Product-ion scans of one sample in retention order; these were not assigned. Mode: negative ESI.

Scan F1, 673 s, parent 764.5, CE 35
298.4 / 37, 302.5 / 67, 322.3 / 40, 354.3 / 29, 366.0 / 92, 373.6 / 69, 376.5 / 29, 390.3 / 38, 410.6 / 44, 416.4 / 44, 428.4 / 44, 436.4 / 33, 464.3 / 29, 477.6 / 33, 496.5 / 33, 540.5 / 42, 560.6 / 65, 561.2 / 44, 563.1 / 62, 565.1 / 62, 580.6 / 98, 604.8 / 31, 620.7 / 35, 638.7 / 38, 664.5 / 60, 704.7 / 100, 744.4 / 31, 764.7 / 83

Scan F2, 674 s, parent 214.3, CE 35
155.3 / 100

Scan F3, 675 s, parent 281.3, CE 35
110.5 / 10, 120.1 / 2, 130.1 / 10, 136.1 / 9, 148.6 / 9, 154.2 / 10, 164.5 / 20, 168.2 / 7, 172.4 / 15, 176.4 / 15, 195.1 / 2, 196.3 / 61, 200.3 / 12, 208.0 / 6, 212.4 / 15, 216.4 / 29, 218.3 / 10, 220.5 / 88, 230.3 / 3, 232.4 / 14, 234.2 / 4, 235.7 / 6, 240.4 / 53, 241.1 / 8, 252.2 / 13, 260.4 / 100, 262.2 / 10, 281.4 / 23

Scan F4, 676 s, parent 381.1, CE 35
140.3 / 6, 171.5 / 22, 196.6 / 8, 216.4 / 22, 232.2 / 17, 242.5 / 7, 248.8 / 4, 254.4 / 9, 256.4 / 35, 272.3 / 13, 274.2 / 6, 276.4 / 12, 280.4 / 9, 292.3 / 13, 298.4 / 15, 300.4 / 55, 312.4 / 11, 314.2 / 21, 316.5 / 14, 318.5 / 7, 320.4 / 60, 335.6 / 6, 336.7 / 5, 340.4 / 94, 352.4 / 7, 360.4 / 100, 362.4 / 16, 381.3 / 5

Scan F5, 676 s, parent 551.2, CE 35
304.3 / 19, 308.6 / 25, 314.4 / 18, 316.4 / 27, 322.5 / 30, 326.5 / 23, 328.6 / 21, 340.4 / 26, 346.5 / 78, 354.3 / 24, 358.4 / 30, 360.4 / 23, 364.5 / 31, 366.5 / 100, 382.5 / 23, 384.4 / 19, 386.4 / 77, 390.5 / 21, 402.4 / 26, 406.4 / 65, 426.4 / 30, 430.4 / 47, 446.5 / 19, 450.4 / 32, 470.4 / 70, 490.5 / 47, 510.4 / 81, 530.5 / 38

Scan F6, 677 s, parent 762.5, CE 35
253.0 / 14, 278.7 / 11, 284.5 / 18, 302.8 / 50, 310.7 / 26, 322.4 / 10, 328.7 / 100, 329.6 / 9, 332.5 / 16, 352.7 / 17, 386.5 / 15, 394.9 / 19, 405.7 / 13, 414.5 / 8, 435.6 / 18, 436.7 / 10, 437.6 / 9, 449.7 / 98, 459.4 / 14, 475.8 / 15, 480.5 / 8, 498.5 / 16, 538.5 / 23, 561.4 / 9, 563.2 / 54, 632.6 / 9, 650.5 / 9, 762.5 / 38

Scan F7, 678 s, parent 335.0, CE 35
116.2 / 9, 128.5 / 8, 154.7 / 10, 172.7 / 7, 182.5 / 19, 186.2 / 16, 190.2 / 6, 202.3 / 7, 206.2 / 5, 208.5 / 9, 210.3 / 39, 220.4 / 14, 226.2 / 4, 228.3 / 10, 230.4 / 35, 234.2 / 14, 246.4 / 9, 250.7 / 12, 254.2 / 14, 266.2 / 4, 268.6 / 6, 270.3 / 7, 274.4 / 15, 294.3 / 23, 306.5 / 24, 307.8 / 5, 314.5 / 100, 316.4 / 19

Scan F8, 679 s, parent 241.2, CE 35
116.3 / 78, 130.3 / 20, 132.4 / 70, 136.3 / 20, 150.2 / 5, 154.3 / 50, 155.1 / 5, 156.3 / 11, 156.9 / 9, 158.2 / 3, 168.2 / 5, 172.3 / 8, 176.3 / 5, 180.4 / 18, 192.8 / 11, 196.5 / 100, 196.9 / 26, 200.4 / 65, 212.2 / 5, 220.4 / 84, 221.1 / 8, 222.2 / 11, 225.7 / 4

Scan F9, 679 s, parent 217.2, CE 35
128.5 / 11, 132.3 / 13, 140.2 / 25, 148.2 / 16, 149.2 / 18, 152.5 / 26, 154.4 / 18, 156.2 / 100, 170.5 / 11, 176.3 / 23, 177.0 / 4, 189.2 / 23, 196.5 / 67, 217.4 / 23

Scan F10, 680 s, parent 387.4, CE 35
171.4 / 7, 194.4 / 8, 196.4 / 37, 197.2 / 3, 202.2 / 5, 216.3 / 6, 222.4 / 9, 238.4 / 100, 240.4 / 12, 242.3 / 17, 244.3 / 5, 254.3 / 9, 264.2 / 6, 267.8 / 5, 274.2 / 4, 278.6 / 6, 280.4 / 66, 281.1 / 4, 282.3 / 17, 286.5 / 8, 298.3 / 8, 302.4 / 10, 306.5 / 30, 318.5 / 11, 326.4 / 26, 340.5 / 53, 346.4 / 31, 366.4 / 37

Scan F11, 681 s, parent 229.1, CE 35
112.5 / 8, 124.3 / 7, 140.5 / 35, 142.3 / 20, 144.1 / 18, 160.3 / 38, 161.1 / 4, 166.5 / 9, 168.4 / 27, 171.9 / 2, 180.2 / 25, 180.5 / 8, 182.4 / 22, 183.1 / 3, 184.6 / 28, 188.4 / 35, 200.4 / 18, 208.3 / 100, 209.0 / 5, 210.4 / 49, 229.3 / 10

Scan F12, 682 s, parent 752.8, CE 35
302.7 / 45, 304.2 / 36, 322.5 / 30, 328.6 / 48, 342.4 / 33, 348.4 / 27, 362.4 / 54, 376.3 / 40, 390.2 / 27, 400.2 / 27, 414.6 / 40, 428.6 / 54, 434.3 / 30, 440.4 / 39, 442.5 / 39, 446.7 / 54, 448.2 / 66, 468.5 / 31, 484.6 / 45, 500.5 / 36, 508.5 / 100, 520.4 / 54, 548.5 / 31, 568.5 / 37, 592.4 / 48, 628.7 / 34, 632.6 / 36, 752.8 / 63

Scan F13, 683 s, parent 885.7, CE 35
282.6 / 9, 297.1 / 5, 302.7 / 82, 304.4 / 8, 314.6 / 6, 418.7 / 100, 436.8 / 8, 438.5 / 15, 580.9 / 45, 598.8 / 32, 600.8 / 5

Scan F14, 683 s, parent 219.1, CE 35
131.9 / 2, 154.2 / 11, 156.4 / 10, 171.5 / 10, 172.4 / 100, 173.3 / 6, 178.5 / 4, 198.2 / 5

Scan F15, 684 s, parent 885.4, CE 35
282.7 / 2, 302.6 / 44, 314.5 / 8, 418.6 / 100, 420.0 / 2, 436.6 / 7, 438.6 / 10, 580.8 / 26, 598.9 / 14, 600.9 / 7, 885.3 / 89

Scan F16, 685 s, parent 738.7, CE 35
281.7 / 42, 282.7 / 61, 302.5 / 26, 304.6 / 100, 358.3 / 17, 396.5 / 37, 398.4 / 33, 422.5 / 27, 430.4 / 34, 443.4 / 25, 450.6 / 21, 454.6 / 18, 462.3 / 32, 472.3 / 39, 474.5 / 35, 478.5 / 29, 486.4 / 27, 488.9 / 32, 510.6 / 23, 514.5 / 19, 534.6 / 44, 574.6 / 19, 594.7 / 42, 598.6 / 31, 618.6 / 30, 698.6 / 20, 718.7 / 54, 738.7 / 48

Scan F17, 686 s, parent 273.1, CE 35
120.0 / 5, 141.1 / 4, 142.1 / 22, 142.9 / 4, 164.3 / 45, 166.3 / 13, 168.4 / 54, 170.3 / 36, 173.0 / 11, 180.2 / 25, 182.4 / 14, 186.6 / 8, 188.5 / 7, 192.2 / 4, 201.2 / 4, 204.2 / 5, 204.7 / 14, 208.2 / 7, 208.9 / 15, 212.6 / 13, 224.4 / 42, 226.3 / 17, 228.4 / 8, 232.4 / 100, 244.6 / 9, 252.5 / 41

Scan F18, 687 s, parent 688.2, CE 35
298.3 / 11, 311.6 / 16, 327.5 / 18, 338.7 / 18, 350.4 / 22, 353.3 / 18, 362.4 / 10, 366.5 / 10, 370.4 / 40, 372.6 / 10, 376.5 / 18, 400.7 / 18, 419.2 / 14, 431.5 / 13, 433.5 / 9, 443.4 / 27, 457.7 / 12, 459.6 / 10, 472.8 / 100, 475.8 / 10, 483.5 / 10, 497.4 / 10, 503.5 / 26, 521.6 / 19, 563.7 / 11, 583.6 / 19, 587.6 / 8, 607.7 / 27

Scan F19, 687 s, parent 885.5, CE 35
152.2 / 22, 222.3 / 4, 240.5 / 20, 282.6 / 59, 302.7 / 100, 314.6 / 14, 418.7 / 27, 580.6 / 10

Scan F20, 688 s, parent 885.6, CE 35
282.6 / 4, 302.7 / 41, 303.4 / 4, 314.3 / 7, 418.7 / 100, 420.1 / 4, 436.7 / 5, 438.5 / 9, 580.8 / 47, 598.9 / 17, 600.8 / 6, 885.3 / 100

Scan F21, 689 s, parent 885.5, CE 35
222.2 / 3, 258.7 / 4, 282.6 / 100, 300.5 / 9, 302.7 / 28, 315.7 / 7, 418.6 / 13, 600.8 / 7

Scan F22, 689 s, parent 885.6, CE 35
240.4 / 3, 282.6 / 4, 302.8 / 43, 314.8 / 14, 418.7 / 75, 438.5 / 5, 580.8 / 42, 599.0 / 21, 600.9 / 5, 885.3 / 100

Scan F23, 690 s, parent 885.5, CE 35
282.7 / 100, 302.6 / 68, 314.6 / 10, 418.7 / 4, 580.9 / 16, 598.8 / 2, 885.2 / 4

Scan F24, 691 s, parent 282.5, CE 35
176.7 / 6, 182.7 / 11, 214.9 / 13, 221.9 / 2, 222.6 / 19, 242.5 / 29, 254.5 / 6, 262.1 / 32, 282.3 / 100

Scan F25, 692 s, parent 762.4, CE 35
228.5 / 5, 254.8 / 55, 326.6 / 100, 327.8 / 5, 433.7 / 2, 437.3 / 14, 451.6 / 80, 452.5 / 4, 505.7 / 7, 561.1 / 10, 762.2 / 20

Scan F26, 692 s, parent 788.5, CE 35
195.4 / 2, 280.6 / 100, 282.7 / 27, 559.4 / 2

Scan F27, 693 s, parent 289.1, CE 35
184.4 / 66, 200.2 / 21, 204.3 / 42, 217.4 / 13, 228.3 / 100, 234.1 / 24, 248.2 / 92, 268.4 / 55, 288.7 / 60

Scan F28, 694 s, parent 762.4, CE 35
190.9 / 2, 254.7 / 69, 282.8 / 10, 302.7 / 4, 326.6 / 100, 433.7 / 15, 451.7 / 73, 505.6 / 5, 541.5 / 2, 762.2 / 13

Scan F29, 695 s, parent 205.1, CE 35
102.2 / 12, 116.3 / 36, 120.3 / 75, 124.1 / 2, 130.3 / 22, 136.3 / 18, 140.3 / 58, 141.1 / 4, 144.4 / 25, 146.2 / 4, 154.1 / 12, 156.4 / 28, 158.4 / 26, 159.9 / 6, 160.5 / 34, 164.5 / 100, 176.4 / 36, 184.4 / 65, 186.4 / 19

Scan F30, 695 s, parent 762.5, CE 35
254.5 / 100, 282.5 / 22, 308.7 / 14, 326.6 / 42, 327.6 / 6, 433.7 / 13, 451.7 / 59, 762.2 / 15

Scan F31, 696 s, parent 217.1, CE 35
108.3 / 4, 132.3 / 30, 137.2 / 9, 148.3 / 15, 152.0 / 5, 152.4 / 5, 154.2 / 14, 155.2 / 16, 156.2 / 89, 168.6 / 18, 170.5 / 29, 172.8 / 5, 176.6 / 37, 188.3 / 7, 189.4 / 13, 196.4 / 100, 198.0 / 8, 198.6 / 22, 217.2 / 16

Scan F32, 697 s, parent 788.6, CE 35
280.6 / 63, 281.3 / 6, 282.4 / 32, 304.5 / 11, 308.7 / 23, 326.7 / 100, 416.7 / 4, 418.7 / 6, 436.7 / 9, 459.8 / 6, 477.7 / 53, 484.7 / 6, 494.4 / 3, 524.2 / 4, 696.4 / 2, 701.2 / 6, 788.5 / 7

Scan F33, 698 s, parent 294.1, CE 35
112.0 / 2, 136.7 / 23, 181.4 / 17, 191.9 / 8, 192.5 / 57, 193.4 / 100, 205.2 / 5, 207.3 / 40, 211.2 / 4, 213.3 / 27, 221.6 / 65, 223.2 / 2, 223.8 / 4, 224.2 / 3, 229.6 / 24, 233.4 / 24, 235.3 / 20, 235.8 / 25, 236.6 / 86, 237.3 / 8, 245.2 / 6, 249.5 / 95, 253.3 / 51, 263.3 / 3, 273.5 / 70, 275.4 / 49, 278.5 / 18, 294.3 / 24

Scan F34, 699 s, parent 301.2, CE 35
128.1 / 4, 132.3 / 17, 156.3 / 26, 166.1 / 30, 168.2 / 11, 176.4 / 58, 180.1 / 3, 182.7 / 11, 192.2 / 13, 196.5 / 68, 198.3 / 92, 199.1 / 19, 210.5 / 13, 214.2 / 16, 216.1 / 7, 216.5 / 42, 220.5 / 18, 232.4 / 22, 238.2 / 5, 240.4 / 84, 241.3 / 2, 252.1 / 12, 254.4 / 32, 260.4 / 88, 272.4 / 13, 280.4 / 100, 282.3 / 11, 301.2 / 2

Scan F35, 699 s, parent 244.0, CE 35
113.3 / 6, 135.5 / 21, 159.2 / 6, 163.3 / 16, 179.3 / 4, 197.6 / 100, 203.3 / 19, 216.4 / 16, 222.9 / 7, 223.3 / 47

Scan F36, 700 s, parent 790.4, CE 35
254.8 / 100, 280.6 / 53, 282.8 / 33, 326.5 / 95, 330.6 / 30, 338.6 / 25, 364.4 / 23, 374.6 / 42, 384.5 / 30, 419.7 / 37, 420.8 / 27, 429.3 / 37, 437.6 / 70, 438.6 / 30, 472.6 / 30, 479.7 / 25, 491.7 / 90, 502.5 / 25, 504.3 / 37, 506.4 / 55, 518.4 / 27, 566.7 / 30, 703.2 / 35, 710.8 / 25, 730.3 / 45, 750.6 / 53, 790.1 / 63, 790.8 / 43

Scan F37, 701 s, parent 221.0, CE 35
112.2 / 27, 132.2 / 22, 133.9 / 14, 136.4 / 34, 154.4 / 100, 156.4 / 97, 160.3 / 20, 160.8 / 7, 172.5 / 28, 174.3 / 30, 175.2 / 19, 176.8 / 29, 177.6 / 22, 180.3 / 34, 180.7 / 20, 181.4 / 27, 192.3 / 59, 200.4 / 72

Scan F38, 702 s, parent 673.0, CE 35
342.5 / 21, 344.7 / 24, 362.4 / 29, 364.3 / 19, 378.4 / 30, 380.4 / 20, 384.4 / 29, 386.4 / 26, 396.5 / 21, 400.5 / 50, 418.4 / 25, 422.5 / 20, 426.5 / 24, 428.2 / 29, 444.4 / 30, 448.4 / 81, 466.5 / 34, 468.6 / 32, 488.4 / 42, 504.5 / 21, 508.4 / 31, 528.5 / 29, 572.5 / 36, 592.5 / 35, 612.6 / 60, 632.6 / 42, 652.6 / 35, 672.6 / 100

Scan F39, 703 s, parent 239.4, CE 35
108.3 / 11, 130.3 / 11, 132.2 / 11, 136.3 / 14, 154.1 / 90, 155.4 / 12, 163.2 / 3, 167.1 / 5, 174.4 / 31, 176.4 / 14, 178.4 / 31, 179.1 / 6, 181.2 / 4, 182.3 / 13, 194.5 / 100, 196.3 / 28, 196.8 / 5, 197.5 / 12, 198.4 / 31, 212.0 / 2, 218.3 / 33, 220.2 / 5, 222.3 / 25, 239.4 / 40

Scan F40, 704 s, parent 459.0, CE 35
270.4 / 12, 294.4 / 17, 302.3 / 17, 306.3 / 16, 308.4 / 12, 311.9 / 12, 314.5 / 52, 316.5 / 12, 320.4 / 19, 328.4 / 18, 330.6 / 22, 332.6 / 26, 334.5 / 39, 338.4 / 40, 350.4 / 22, 352.5 / 21, 354.4 / 53, 358.5 / 52, 370.5 / 19, 372.6 / 26, 374.3 / 26, 378.4 / 100, 390.4 / 11, 394.4 / 18, 398.5 / 94, 412.3 / 15, 418.5 / 56, 438.4 / 93

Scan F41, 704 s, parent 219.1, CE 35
131.4 / 2, 153.9 / 2, 154.3 / 15, 156.4 / 27, 157.4 / 5, 170.4 / 4, 171.7 / 7, 172.4 / 100, 173.3 / 5, 178.7 / 3, 198.2 / 9

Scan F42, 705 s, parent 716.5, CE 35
226.6 / 72, 252.7 / 36, 254.6 / 100, 255.9 / 8, 280.6 / 45, 304.4 / 3, 306.7 / 6, 316.7 / 3, 318.4 / 7, 325.6 / 12, 352.5 / 5, 374.9 / 6, 404.4 / 7, 406.5 / 4, 451.6 / 10, 477.6 / 9, 483.4 / 3, 487.7 / 13, 505.6 / 25, 508.4 / 3, 542.6 / 5, 574.4 / 3, 590.6 / 3, 696.7 / 12, 716.1 / 64

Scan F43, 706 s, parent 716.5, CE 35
226.5 / 32, 252.5 / 41, 254.6 / 100, 258.2 / 3, 280.6 / 55, 312.3 / 5, 336.3 / 2, 362.3 / 2, 430.6 / 12, 432.3 / 7, 436.5 / 2, 470.7 / 3, 505.9 / 24, 546.4 / 5, 592.6 / 2, 716.3 / 48

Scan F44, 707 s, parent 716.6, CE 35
226.5 / 30, 252.1 / 4, 252.7 / 30, 254.6 / 100, 255.9 / 5, 280.6 / 20, 283.2 / 3, 376.5 / 3, 388.4 / 13, 392.7 / 15, 416.6 / 2, 424.5 / 6, 452.6 / 6, 468.5 / 2, 477.6 / 12, 479.9 / 5, 492.5 / 6, 505.7 / 4, 546.6 / 4, 576.7 / 3, 636.6 / 2

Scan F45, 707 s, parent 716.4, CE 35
226.3 / 22, 226.8 / 7, 252.7 / 74, 254.6 / 100, 255.3 / 4, 280.3 / 2, 280.9 / 20, 383.2 / 4, 436.6 / 4, 450.3 / 6, 477.7 / 14, 479.6 / 3, 492.6 / 7, 532.8 / 4, 716.3 / 53

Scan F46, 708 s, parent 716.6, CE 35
225.9 / 2, 226.5 / 14, 252.6 / 24, 254.6 / 100, 280.8 / 28, 446.2 / 2, 451.8 / 5, 460.7 / 6, 462.1 / 5, 477.7 / 8, 505.9 / 2

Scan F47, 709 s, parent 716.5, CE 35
226.5 / 11, 252.6 / 53, 253.6 / 9, 254.6 / 100, 280.6 / 13, 281.5 / 4, 384.6 / 3, 414.6 / 4, 477.7 / 24, 479.8 / 15, 505.8 / 3, 532.4 / 3, 716.2 / 43

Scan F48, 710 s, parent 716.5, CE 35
167.4 / 5, 226.6 / 8, 252.6 / 53, 253.6 / 5, 254.6 / 100, 255.4 / 4, 280.4 / 8, 477.8 / 7, 505.8 / 3, 522.5 / 3, 549.0 / 3, 716.2 / 17

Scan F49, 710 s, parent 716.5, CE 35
226.4 / 31, 252.4 / 48, 254.6 / 100, 262.8 / 3, 280.5 / 31, 282.5 / 18

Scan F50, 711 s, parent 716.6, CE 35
252.5 / 31, 254.5 / 100, 280.5 / 6, 342.7 / 5, 398.4 / 6, 478.3 / 12, 492.5 / 6, 628.8 / 3

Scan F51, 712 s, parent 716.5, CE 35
167.7 / 5, 226.5 / 9, 252.6 / 40, 253.5 / 6, 254.7 / 100, 280.7 / 21, 281.5 / 7, 468.5 / 6, 477.6 / 3, 478.0 / 2, 479.7 / 5, 532.6 / 3, 716.4 / 22

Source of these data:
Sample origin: Mus musculus
Instrument: ABI Sciex 5500 QTrap
Preparation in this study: Lens homogenized in PBS, chloroform/methanol extraction with NaCl phase separation, dried organic phase reconstituted in chloroform/methanol; reversed-phase C18 LC, negative mode on ABI Sciex 5500 QTrap (EMS with IDA, precursor scans).
This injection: genotype: Gpx4 knockout; method: EMS with IDA, negative mode, C18; material: embryonic eye lens; time: embryonic day 18.5; chromatography: Reversed phase; Thermo Accucore C18 (100 x 4.6mm, 2um)
Data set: Deficiency in glutathione peroxidase 4 (GPX4) results in abnormal lens development and newborn cataract
